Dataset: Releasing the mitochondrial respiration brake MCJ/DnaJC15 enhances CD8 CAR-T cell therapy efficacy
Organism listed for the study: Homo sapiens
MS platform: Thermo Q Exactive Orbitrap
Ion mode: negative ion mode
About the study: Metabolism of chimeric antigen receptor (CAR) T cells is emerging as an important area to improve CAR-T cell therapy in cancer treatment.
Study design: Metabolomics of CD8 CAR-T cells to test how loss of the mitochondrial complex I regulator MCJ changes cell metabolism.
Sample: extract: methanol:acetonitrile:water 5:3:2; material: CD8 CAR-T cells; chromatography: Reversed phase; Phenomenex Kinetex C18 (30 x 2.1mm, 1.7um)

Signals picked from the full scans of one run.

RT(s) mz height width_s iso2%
52 221.842 5.8e3 11 -
52 269.838 5.0e3 15 -
52 271.835 5.0e3 18 -
52 193.857 3.4e3 9 -
53 89.023 1.3e6 7 -
53 103.039 1.0e5 5 -
53 164.835 5.0e3 9 -
53 82.953 3.6e4 6 -
53 84.950 1.1e4 6 -
55 71.012 6.0e4 3 -
55 142.924 5.7e3 16 -
56 144.964 5.1e3 18 -
56 831.676 4.3e3 6 -
56 123.901 1.4e5 4 -
56 132.867 9.1e4 12 -
56 87.007 6.1e4 6 -
56 127.014 4.8e4 12 -
56 90.026 4.6e4 6 -
56 785.671 3.3e4 8 -
56 533.406 2.1e4 21 -
56 157.871 5.4e3 11 -
56 929.766 4.1e3 6 -
57 257.939 4.2e3 23 -
58 73.028 6.8e4 4 -
58 71.012 5.7e4 4 -
58 787.673 8.2e3 6 -
58 287.994 3.9e3 15 -
58 930.769 3.4e3 7 -
58 473.385 1.1e4 8 -
58 701.594 5.8e3 7 -
59 132.867 1.2e5 3 -
59 134.864 1.1e5 10 -
59 237.091 7.5e4 11 -
59 136.862 4.0e4 10 -
59 223.798 2.9e4 19 47
59 155.873 1.3e4 13 -
59 152.001 7.4e3 5 -
59 138.859 6.6e3 4 -
59 146.907 6.4e3 23 -
59 832.678 3.2e3 6 -
59 116.919 1.5e5 3 -
59 99.924 5.0e4 2 -
59 117.918 3.6e4 4 -
59 159.938 1.0e4 21 -
59 156.990 9.9e3 13 -
59 319.094 8.8e3 5 -
59 115.924 8.0e3 3 -
60 116.933 1.5e5 8 -
